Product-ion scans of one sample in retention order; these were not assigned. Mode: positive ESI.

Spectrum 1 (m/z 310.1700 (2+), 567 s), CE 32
masses = [60.0810, 84.0442, 85.0284, 93.0698, 95.0607, 95.0859, 105.4606, 110.0711, 121.1017, 130.0500, 147.0794, 149.0968, 156.0766, 157.0784, 176.0825, 178.0962, 185.0952, 187.9240, 189.0887, 203.1425, 208.8831, 222.0904, 251.1293, 263.8963, 264.8679, 267.1115, 269.6510, 278.0543, 281.1891, 285.1220, 296.9161, 299.2001, 301.1674, 317.2107, 318.2120, 472.2809]
heights = [61, 118, 894, 42, 48, 27, 28, 452, 139, 124, 27, 78, 999, 39, 50, 127, 58, 32, 28, 42, 38, 52, 122, 38, 40, 56, 49, 67, 51, 30, 58, 381, 61, 290, 47, 76]

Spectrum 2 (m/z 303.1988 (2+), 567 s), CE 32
masses = [52.7903, 69.0697, 84.0807, 86.0964, 110.0709, 119.0845, 120.0809, 156.1016, 200.8823, 214.1562, 216.4030, 239.7578, 248.1883, 257.1937, 257.6958, 271.1725, 280.1958, 280.6974, 285.1827, 288.9276, 303.2011, 336.2526, 477.0290]
heights = [27, 90, 34, 51, 97, 32, 91, 101, 30, 34, 33, 35, 89, 678, 182, 32, 999, 341, 79, 73, 847, 72, 33]

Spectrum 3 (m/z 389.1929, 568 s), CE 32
masses = [81.0698, 84.0806, 343.1833, 371.1815, 389.1932]
heights = [6, 8, 8, 51, 999]

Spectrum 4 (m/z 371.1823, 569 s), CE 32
masses = [81.0698, 84.0812, 149.1329, 301.1412, 371.1822]
heights = [5, 7, 8, 5, 999]

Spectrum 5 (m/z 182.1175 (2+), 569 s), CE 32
masses = [55.9347, 71.9294, 72.9372, 81.0701, 84.0806, 84.9600, 85.9628, 86.0974, 89.9399, 90.9478, 98.9840, 102.9478, 104.9634, 105.9349, 107.9508, 108.9590, 109.0648, 117.9344, 118.9428, 119.9507, 120.9584, 122.9746, 123.0439, 123.9452, 125.9612, 135.9460, 136.0759, 136.9539, 137.9611, 149.9610, 153.9929, 165.0540, 167.9720, 173.1116, 176.1446, 328.1898]
heights = [180, 371, 406, 117, 106, 127, 42, 38, 594, 720, 39, 999, 683, 500, 264, 83, 37, 158, 95, 416, 153, 143, 53, 106, 80, 62, 177, 40, 142, 497, 50, 96, 82, 107, 47, 40]

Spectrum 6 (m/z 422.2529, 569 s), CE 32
masses = [81.0690, 84.0797, 95.0844, 112.1101, 114.1009, 131.0835, 218.1532, 241.0676, 248.1598, 275.1290, 277.0471, 300.6846, 368.1953, 376.2417, 386.1096, 386.2077, 387.1225, 404.1216, 404.2245, 405.1363]
heights = [197, 230, 347, 165, 193, 182, 199, 184, 232, 163, 502, 215, 203, 398, 286, 385, 360, 911, 483, 999]

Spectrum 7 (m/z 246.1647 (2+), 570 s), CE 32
masses = [55.0546, 70.0652, 72.0812, 81.0699, 83.0856, 85.0644, 87.0795, 97.0763, 109.0651, 114.1028, 115.1058, 133.0865, 139.0867, 145.0858, 161.1199, 162.1278, 173.1187, 175.1189, 178.1098, 183.9122, 185.9276, 186.1304, 187.1151, 187.6176, 196.1209, 196.6213, 199.9423, 201.9231, 213.9598, 217.9536, 221.1750, 228.1480, 231.9681, 237.1606, 288.1952, 347.2430]
heights = [455, 79, 101, 254, 719, 97, 59, 70, 97, 999, 52, 67, 64, 171, 57, 382, 73, 84, 52, 420, 54, 58, 817, 143, 925, 143, 123, 72, 142, 185, 94, 84, 88, 158, 352, 261]

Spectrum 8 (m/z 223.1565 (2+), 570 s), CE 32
masses = [167.0854, 181.1007, 191.1040, 195.1166, 205.0981, 207.0325, 209.0117, 225.0429, 226.0432, 227.0220]
heights = [18, 39, 21, 39, 25, 65, 27, 999, 21, 98]

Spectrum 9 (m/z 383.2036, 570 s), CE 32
masses = [72.0808, 81.9337, 84.0810, 97.0427, 148.8158, 187.1079, 250.0771, 351.1110, 365.1889, 365.2816, 383.2047]
heights = [14, 16, 22, 14, 13, 50, 15, 29, 20, 17, 999]

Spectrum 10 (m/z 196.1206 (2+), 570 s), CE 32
masses = [55.9348, 71.9296, 72.9373, 73.9453, 81.0700, 85.0646, 89.9401, 90.9482, 100.9329, 102.9474, 104.9631, 105.9349, 106.9438, 107.9502, 109.0654, 114.1027, 117.9347, 118.9429, 119.9505, 123.9454, 130.9426, 131.9500, 132.9578, 133.9663, 135.9457, 136.9536, 139.0876, 149.9325, 149.9612, 150.9671, 162.1276, 163.9769, 167.9717, 181.0979, 187.1154, 196.1216]
heights = [49, 92, 111, 44, 59, 22, 196, 55, 15, 41, 36, 619, 19, 42, 17, 40, 267, 76, 65, 58, 21, 309, 17, 23, 29, 25, 19, 26, 999, 17, 114, 167, 99, 15, 36, 182]

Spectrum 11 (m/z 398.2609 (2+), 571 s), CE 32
masses = [81.0694, 84.0806, 92.7504, 95.0854, 130.5490, 174.1489, 266.1064, 297.1853, 302.7375, 347.7378, 371.2449, 378.1767, 380.2485, 445.2955, 463.3182]
heights = [536, 862, 283, 510, 283, 485, 721, 550, 405, 406, 647, 506, 577, 831, 999]

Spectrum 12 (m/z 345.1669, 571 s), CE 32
masses = [84.0802, 256.1846, 278.9423, 296.9556, 316.9604, 327.1555, 345.1684]
heights = [32, 32, 52, 66, 35, 112, 999]

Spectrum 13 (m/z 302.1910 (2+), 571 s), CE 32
masses = [86.0967, 99.3590, 107.0857, 110.0709, 113.9342, 132.0900, 145.0998, 156.0765, 156.1024, 194.9742, 257.2253, 269.1624, 271.1708, 279.1882, 279.6939, 299.2015, 423.2140, 472.2815]
heights = [999, 255, 362, 660, 267, 293, 343, 979, 360, 487, 244, 468, 371, 564, 266, 358, 262, 448]

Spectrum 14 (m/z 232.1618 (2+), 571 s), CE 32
masses = [129.0698, 130.0735, 131.0499, 131.0852, 132.0532, 132.0889, 133.0650, 134.0686, 144.0888, 145.0652, 145.1014, 146.0691, 146.1042, 147.0802, 148.0831, 156.0902, 157.0652, 158.0690, 158.1049, 160.1210, 170.1059, 171.0808, 171.1172, 172.0845, 172.1212, 173.0940, 174.0994, 186.1002, 186.1371, 187.1104, 188.1163, 190.1323, 196.1217, 214.1307, 215.1062, 217.1030]
heights = [171, 271, 205, 199, 321, 221, 214, 230, 315, 127, 181, 139, 259, 144, 228, 165, 166, 318, 146, 258, 157, 164, 160, 442, 677, 255, 797, 135, 523, 204, 145, 153, 274, 999, 222, 134]

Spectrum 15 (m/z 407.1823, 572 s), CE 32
masses = [56.9652, 163.0062, 165.0220, 167.0385, 179.0368, 181.0173, 183.0324, 185.0108, 193.0171, 193.0532, 197.0475, 199.0281, 205.0542, 207.0702, 209.0485, 211.0268, 219.0701, 221.0472, 222.0543, 223.0638, 237.0802, 239.0586, 243.0676, 245.0851, 247.0634, 261.0813, 263.0977, 265.0743, 283.0836, 301.1517, 319.1582, 327.1203, 345.1384, 353.1422, 371.1526, 389.1638]
heights = [45, 21, 104, 30, 45, 117, 51, 33, 50, 23, 25, 62, 28, 30, 22, 23, 48, 167, 43, 50, 26, 82, 24, 93, 113, 47, 110, 198, 73, 91, 90, 66, 62, 77, 416, 999]

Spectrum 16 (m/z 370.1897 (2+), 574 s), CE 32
masses = [67.0545, 81.0699, 95.0854, 105.0699, 107.0845, 109.1009, 119.0858, 121.1009, 131.0856, 135.1167, 143.0876, 145.1020, 147.1179, 155.0850, 159.1170, 161.1306, 185.1312, 187.1099, 194.1229, 195.1171, 216.7016, 231.1365, 261.1814, 263.0965, 279.4601, 297.1847, 301.1479, 315.1941, 319.1599, 333.2047, 352.1753, 372.1571, 389.1633, 390.1667, 407.1701, 606.2942]
heights = [26, 65, 73, 38, 42, 29, 39, 66, 38, 36, 27, 60, 60, 30, 33, 35, 30, 32, 74, 36, 31, 35, 30, 32, 28, 114, 67, 75, 38, 41, 47, 39, 999, 117, 127, 32]

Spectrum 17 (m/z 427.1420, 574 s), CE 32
masses = [110.0718, 112.1125, 132.9963, 142.9807, 144.9963, 156.9962, 159.0128, 168.9957, 172.9912, 175.0068, 176.9867, 184.9896, 187.0065, 191.0016, 201.0209, 205.0177, 225.0237, 243.0317, 283.0640, 309.0782, 323.0972, 327.0869, 333.0997, 337.1076, 341.1042, 351.1046, 359.1082, 365.1351, 369.1175, 377.1176, 391.1216, 395.1332, 407.1225, 409.1339, 413.1443, 427.1417]
heights = [49, 47, 91, 68, 50, 55, 47, 45, 56, 79, 45, 49, 309, 66, 45, 124, 72, 46, 154, 46, 77, 67, 81, 70, 145, 215, 132, 101, 46, 193, 167, 948, 89, 999, 191, 183]

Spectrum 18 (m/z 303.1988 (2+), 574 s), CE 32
masses = [69.0703, 83.0605, 95.0604, 109.0634, 110.0715, 206.1600, 213.1660, 214.1579, 220.1581, 220.6573, 227.1661, 229.1617, 234.1929, 236.1703, 239.1831, 239.6802, 248.1884, 248.6901, 249.6886, 256.6854, 257.1937, 257.6953, 258.2011, 271.1832, 271.6952, 279.6898, 280.1965, 280.6977, 281.2028, 289.1800, 294.1955, 303.1992, 336.2511, 404.3134]
heights = [25, 13, 10, 22, 117, 24, 12, 34, 31, 11, 17, 15, 23, 24, 34, 25, 116, 32, 11, 12, 657, 214, 17, 35, 12, 29, 999, 316, 19, 15, 22, 772, 15, 23]

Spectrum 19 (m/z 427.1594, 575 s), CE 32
masses = [84.0805, 112.1112, 140.9846, 170.9958, 173.0114, 174.9876, 185.0118, 187.0055, 189.0051, 199.0271, 205.0158, 211.0255, 225.0414, 239.0548, 265.0718, 267.0505, 283.0651, 323.0909, 333.0920, 335.1107, 337.0932, 339.1483, 341.1021, 351.1066, 359.1148, 365.1284, 373.1371, 377.1241, 381.1559, 389.1250, 391.1360, 395.1334, 407.1342, 409.1479, 413.1411, 425.1385]
heights = [41, 41, 38, 90, 37, 81, 70, 83, 128, 31, 64, 36, 44, 57, 33, 31, 64, 44, 32, 30, 167, 103, 53, 67, 45, 81, 41, 64, 35, 53, 172, 308, 278, 999, 78, 41]

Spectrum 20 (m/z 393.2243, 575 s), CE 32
masses = [375.2159, 393.2246]
heights = [22, 999]

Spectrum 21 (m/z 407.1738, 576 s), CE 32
masses = [55.9343, 72.9364, 81.0693, 84.0803, 91.0544, 95.0850, 105.0697, 199.0229, 201.0358, 227.0534, 239.0545, 247.0507, 249.0581, 259.0519, 263.0891, 265.0668, 267.0811, 269.0402, 277.0558, 278.0539, 279.0699, 281.0461, 283.0656, 303.0672, 315.1038, 317.1187, 319.1367, 327.1077, 333.1081, 337.1553, 345.1136, 353.1219, 361.1223, 363.1264, 371.1320, 389.1434]
heights = [45, 55, 30, 28, 30, 31, 30, 32, 249, 37, 44, 29, 211, 30, 33, 56, 41, 29, 52, 46, 33, 53, 30, 32, 49, 28, 326, 44, 45, 130, 185, 77, 31, 134, 517, 999]

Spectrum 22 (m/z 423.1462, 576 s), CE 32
masses = [69.0695, 72.9556, 81.0701, 84.0803, 88.0399, 171.9751, 199.0420, 247.0606, 277.0531, 279.0640, 283.0574, 317.1362, 335.1481, 343.1116, 345.1134, 359.1995, 361.1212, 369.1277, 373.1701, 377.1877, 387.1342, 388.1339, 391.1791, 395.1967, 405.1449, 406.1512, 409.1888]
heights = [23, 22, 43, 33, 25, 21, 54, 49, 36, 30, 24, 78, 42, 54, 31, 28, 80, 167, 49, 162, 408, 26, 443, 27, 999, 48, 72]

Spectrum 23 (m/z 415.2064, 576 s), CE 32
masses = [62.9818, 81.0698, 116.9923, 121.1019, 173.0552, 281.1154, 299.1240, 353.1190, 353.2094, 357.2040, 361.1238, 375.2164, 379.1895, 397.1987, 415.2066]
heights = [6, 7, 7, 6, 19, 6, 52, 6, 6, 10, 13, 24, 55, 466, 999]

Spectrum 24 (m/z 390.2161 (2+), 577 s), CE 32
masses = [55.1312, 57.1908, 69.0700, 71.9255, 74.4154, 81.0694, 84.0805, 90.0319, 93.0695, 95.0856, 107.0850, 107.2115, 120.0798, 121.1019, 127.3883, 131.0851, 132.2635, 157.1034, 166.0867, 267.0966, 273.1830, 292.1549, 299.2005, 300.2090, 317.2112, 321.1573, 348.7435, 357.7451, 372.1347, 373.1717, 390.2187, 392.1806, 409.1902, 410.1938, 509.6486]
heights = [18, 19, 23, 16, 17, 34, 24, 19, 21, 35, 20, 18, 23, 24, 17, 19, 20, 21, 56, 18, 20, 36, 107, 21, 53, 62, 20, 25, 30, 80, 999, 30, 272, 39, 19]

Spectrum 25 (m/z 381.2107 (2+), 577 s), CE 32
masses = [67.0541, 81.0698, 84.0807, 93.0697, 95.0848, 107.0862, 115.7200, 117.0701, 119.0848, 121.1011, 131.0847, 135.1158, 145.1012, 150.2161, 157.1030, 159.1157, 171.1176, 183.1165, 185.5621, 263.2009, 265.2122, 273.1870, 275.2024, 299.1983, 300.2035, 317.2149, 318.2119, 335.2360, 373.1646, 379.1900, 391.1782, 392.1826, 409.1884, 410.1913]
heights = [43, 99, 64, 62, 77, 57, 32, 34, 42, 117, 47, 29, 49, 26, 31, 36, 52, 28, 30, 47, 29, 31, 39, 208, 35, 145, 32, 62, 168, 58, 999, 157, 486, 52]

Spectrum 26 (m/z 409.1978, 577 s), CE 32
masses = [56.9654, 167.0393, 181.0193, 181.0525, 205.0578, 209.0495, 223.0649, 225.0800, 233.0849, 241.0747, 243.0904, 249.0790, 267.0923, 285.1138, 293.1059, 303.1599, 321.1678, 329.1388, 345.1718, 347.1526, 355.1591, 373.1682, 391.1791]
heights = [22, 22, 25, 20, 22, 23, 119, 69, 24, 48, 43, 46, 44, 20, 20, 99, 63, 127, 24, 128, 160, 446, 999]

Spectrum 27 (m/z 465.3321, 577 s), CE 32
masses = [81.0698, 84.0808, 86.0965, 99.0805, 101.1073, 105.0707, 120.0804, 130.0866, 131.0846, 165.0795, 174.1270, 176.1429, 218.1531, 221.1436, 222.1479, 223.1519, 235.1564, 236.1645, 302.2112, 303.2155, 304.2268, 320.2211, 321.2530, 336.2530, 347.2334, 348.2178, 349.2196, 350.2332, 365.2435, 402.3023, 419.3040, 420.3102, 421.3419, 447.3190, 448.3043, 465.3283]
heights = [26, 120, 35, 9, 12, 7, 11, 12, 8, 8, 7, 10, 19, 10, 19, 8, 8, 113, 9, 16, 29, 131, 39, 27, 12, 28, 63, 13, 94, 12, 8, 84, 46, 31, 17, 999]

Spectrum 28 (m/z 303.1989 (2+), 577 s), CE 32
masses = [72.1028, 86.0965, 110.0716, 113.9369, 156.0769, 216.8734, 257.1916, 257.6943, 269.1597, 270.6671, 270.9142, 274.8543, 279.6739, 280.1970, 280.6974, 288.9291, 294.1949, 368.4995, 446.3086]
heights = [142, 310, 574, 157, 312, 160, 762, 241, 170, 301, 308, 235, 274, 999, 373, 424, 159, 177, 282]

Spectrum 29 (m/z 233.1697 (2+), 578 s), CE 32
masses = [55.0546, 81.0698, 83.0856, 84.0807, 84.9598, 86.0965, 99.0802, 101.1071, 119.0852, 125.0838, 131.0855, 155.0385, 160.1229, 160.6257, 173.0488, 174.1203, 174.6216, 180.1198, 183.1251, 201.0458, 201.1624, 205.0115, 215.1593, 215.6591, 218.1551, 219.0230, 224.1643, 236.1641, 237.1659, 302.2116, 304.2282, 321.2528, 347.2346, 348.2264, 365.2434, 366.2447]
heights = [316, 34, 433, 255, 39, 98, 29, 33, 55, 30, 41, 94, 198, 36, 135, 999, 168, 49, 147, 228, 46, 33, 309, 77, 30, 102, 37, 181, 29, 31, 35, 172, 60, 30, 280, 50]

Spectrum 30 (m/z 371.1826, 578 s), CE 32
masses = [84.0807, 371.1827]
heights = [9, 999]

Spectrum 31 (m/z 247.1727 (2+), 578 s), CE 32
masses = [55.0546, 70.0654, 72.0811, 83.0856, 97.0765, 112.0874, 114.1027, 115.1054, 117.0705, 117.0914, 119.0862, 131.0857, 139.0869, 158.1071, 162.1282, 174.1261, 174.6274, 175.1189, 184.9126, 188.1232, 188.6251, 197.1286, 197.6307, 215.1654, 229.1192, 229.1610, 229.6660, 232.9275, 236.1644, 238.1683, 247.1723, 290.2118, 291.2152, 332.2349, 349.2599, 350.2648]
heights = [367, 37, 65, 561, 45, 27, 637, 27, 31, 33, 27, 39, 69, 31, 55, 295, 35, 27, 28, 999, 184, 436, 93, 30, 27, 103, 43, 30, 46, 96, 107, 378, 50, 43, 227, 28]

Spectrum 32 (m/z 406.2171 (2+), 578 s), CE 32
masses = [72.0808, 72.9378, 81.0699, 84.0811, 90.9479, 99.0807, 146.0973, 250.0674, 263.0747, 268.0401, 277.0518, 291.0695, 294.0544, 295.0673, 307.0623, 308.0762, 318.1258, 324.0645, 336.1358, 338.0803, 345.1205, 355.7419, 356.2435, 362.1179, 363.1299, 365.2555, 370.1297, 370.2293, 371.1455, 374.1990, 379.2397, 388.1319, 388.2300, 389.1531, 416.8213, 789.4509]
heights = [102, 139, 180, 228, 169, 145, 301, 122, 274, 290, 559, 228, 223, 150, 150, 121, 348, 171, 275, 115, 126, 116, 158, 176, 371, 120, 159, 127, 214, 129, 228, 999, 186, 411, 101, 301]

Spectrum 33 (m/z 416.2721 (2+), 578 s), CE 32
masses = [67.0546, 69.0702, 79.0541, 81.0702, 84.0807, 86.0969, 93.0701, 95.0859, 99.0806, 109.1012, 131.0864, 145.1018, 147.1152, 294.1937, 299.2024, 330.2304, 339.2357, 339.7388, 340.2451, 348.2419, 348.7444, 353.2338, 357.2455, 357.7504, 362.2387, 362.7449, 366.2566, 371.2461, 371.7487, 380.2549, 380.7567, 389.2594, 389.7626, 397.2831, 398.1790, 461.3023]
heights = [147, 122, 108, 390, 709, 99, 180, 329, 157, 102, 112, 137, 140, 190, 230, 228, 561, 320, 170, 961, 324, 173, 744, 238, 967, 290, 217, 999, 288, 530, 162, 394, 92, 156, 349, 133]

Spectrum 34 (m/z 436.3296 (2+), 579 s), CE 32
masses = [69.0699, 81.0698, 84.0808, 86.0966, 95.0857, 98.0959, 99.0802, 103.1232, 112.1123, 129.1391, 131.0860, 141.1398, 147.1137, 203.2215, 336.1421, 373.1753, 373.2817, 382.7881, 390.2621, 391.7964, 392.2457, 400.3108, 400.7985, 401.3086, 409.3105, 409.8047, 410.3060, 414.2087, 418.3238, 418.8121, 419.3134, 426.8147, 427.3262, 427.8305, 475.3788, 481.3154]
heights = [41, 124, 435, 45, 40, 116, 74, 69, 554, 136, 40, 43, 43, 73, 97, 54, 40, 60, 51, 88, 167, 121, 176, 52, 146, 284, 89, 56, 361, 236, 64, 86, 999, 464, 46, 44]

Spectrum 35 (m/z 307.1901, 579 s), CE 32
masses = [67.0545, 69.0700, 79.0544, 81.0341, 81.0699, 91.0543, 93.0701, 95.0494, 105.0700, 107.0497, 117.0701, 121.0653, 131.0860, 133.0648, 133.1014, 145.0655, 145.1017, 147.0814, 149.0598, 151.1125, 155.0860, 159.0810, 169.1013, 173.0965, 177.0549, 195.0652, 196.0750, 201.0920, 203.1439, 205.1600, 229.1598, 243.1743, 247.1694, 261.1857, 271.1696, 289.1791]
heights = [200, 98, 87, 142, 162, 101, 124, 82, 140, 99, 130, 120, 176, 135, 86, 106, 117, 84, 344, 137, 115, 121, 99, 106, 85, 437, 83, 94, 93, 119, 160, 339, 145, 130, 470, 999]

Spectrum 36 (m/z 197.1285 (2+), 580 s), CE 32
masses = [71.9295, 72.9374, 74.9526, 88.9682, 89.9399, 90.9474, 91.0538, 102.9470, 104.9635, 105.9348, 106.9361, 107.9498, 114.1025, 117.0915, 117.9347, 118.9414, 122.9740, 123.9451, 124.9462, 132.9022, 132.9584, 135.9450, 136.9541, 139.0868, 149.9609, 150.9660, 155.0851, 162.1280, 163.9775, 164.9799, 165.0879, 167.9715, 168.9743, 174.1258, 188.1228, 188.6239]
heights = [56, 187, 44, 182, 120, 82, 40, 56, 415, 372, 148, 74, 45, 42, 47, 100, 55, 78, 52, 81, 805, 40, 323, 69, 366, 999, 40, 77, 47, 125, 43, 89, 192, 204, 274, 64]

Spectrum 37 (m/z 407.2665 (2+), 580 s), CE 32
masses = [81.0690, 84.0811, 93.0695, 95.0853, 107.0852, 221.0457, 223.0625, 265.0716, 283.0851, 299.1974, 315.1845, 319.1487, 327.1287, 337.1325, 339.2406, 345.1287, 348.2425, 348.7391, 353.1388, 356.7359, 357.2510, 357.7431, 362.2347, 366.2471, 371.1467, 371.2440, 371.7418, 375.2077, 379.7382, 380.2564, 389.1602, 389.2536, 397.2797, 398.2616, 415.2911, 461.2943]
heights = [126, 205, 58, 83, 64, 77, 57, 113, 69, 82, 50, 54, 73, 72, 218, 196, 264, 114, 78, 49, 184, 110, 117, 98, 380, 195, 101, 118, 54, 170, 999, 76, 57, 62, 51, 69]

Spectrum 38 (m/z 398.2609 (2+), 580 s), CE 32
masses = [55.9201, 81.0700, 84.0811, 84.8019, 86.0963, 93.0709, 95.0862, 105.1352, 131.0855, 133.9553, 137.4910, 145.0620, 294.1977, 299.1994, 325.2264, 332.2205, 339.2395, 340.2451, 348.2397, 348.7434, 357.2484, 357.7535, 362.2403, 366.2412, 371.2433, 371.7476, 380.2454, 389.2581, 398.2578, 443.2948, 461.2931, 463.3206]
heights = [124, 361, 575, 137, 198, 198, 356, 141, 187, 134, 138, 156, 172, 243, 177, 216, 435, 170, 698, 305, 609, 205, 265, 250, 379, 269, 235, 243, 999, 199, 357, 254]

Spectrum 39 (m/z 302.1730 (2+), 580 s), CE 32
masses = [71.0860, 80.5028, 99.0822, 105.0707, 110.0711, 118.2945, 156.0772, 159.1181, 176.0839, 199.1169, 206.9054, 213.1142, 238.1542, 247.1607, 256.1695, 261.1621, 270.1652, 270.6677, 274.8477, 279.1706, 279.6734, 287.8606, 293.1697, 293.6738, 302.1703]
heights = [91, 50, 65, 63, 606, 57, 118, 73, 140, 61, 67, 75, 75, 119, 134, 89, 719, 240, 74, 950, 182, 140, 251, 107, 999]

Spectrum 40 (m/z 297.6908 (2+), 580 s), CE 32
masses = [84.0445, 85.0285, 93.0698, 105.0702, 130.0499, 131.0866, 143.0852, 155.0862, 169.1017, 171.1169, 183.1172, 185.0962, 195.1173, 199.1120, 201.1274, 213.1276, 237.1662, 251.1804, 253.8660, 261.1628, 265.0208, 266.1749, 269.1932, 279.1732, 280.1782, 281.0516, 282.0503, 283.0308, 284.0334, 289.1762, 297.6890, 300.0624, 402.3006, 420.3146, 465.3317, 466.3338]
heights = [999, 154, 170, 143, 437, 147, 156, 166, 270, 144, 196, 208, 238, 227, 180, 405, 184, 178, 185, 266, 202, 298, 146, 850, 148, 693, 189, 727, 151, 420, 446, 817, 151, 285, 734, 175]

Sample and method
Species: Homo sapiens
Acquired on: Thermo Q Exactive HF-X Orbitrap
Material: seminal plasma
Clinical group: normal semen quality
Birth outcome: Live birth
Sample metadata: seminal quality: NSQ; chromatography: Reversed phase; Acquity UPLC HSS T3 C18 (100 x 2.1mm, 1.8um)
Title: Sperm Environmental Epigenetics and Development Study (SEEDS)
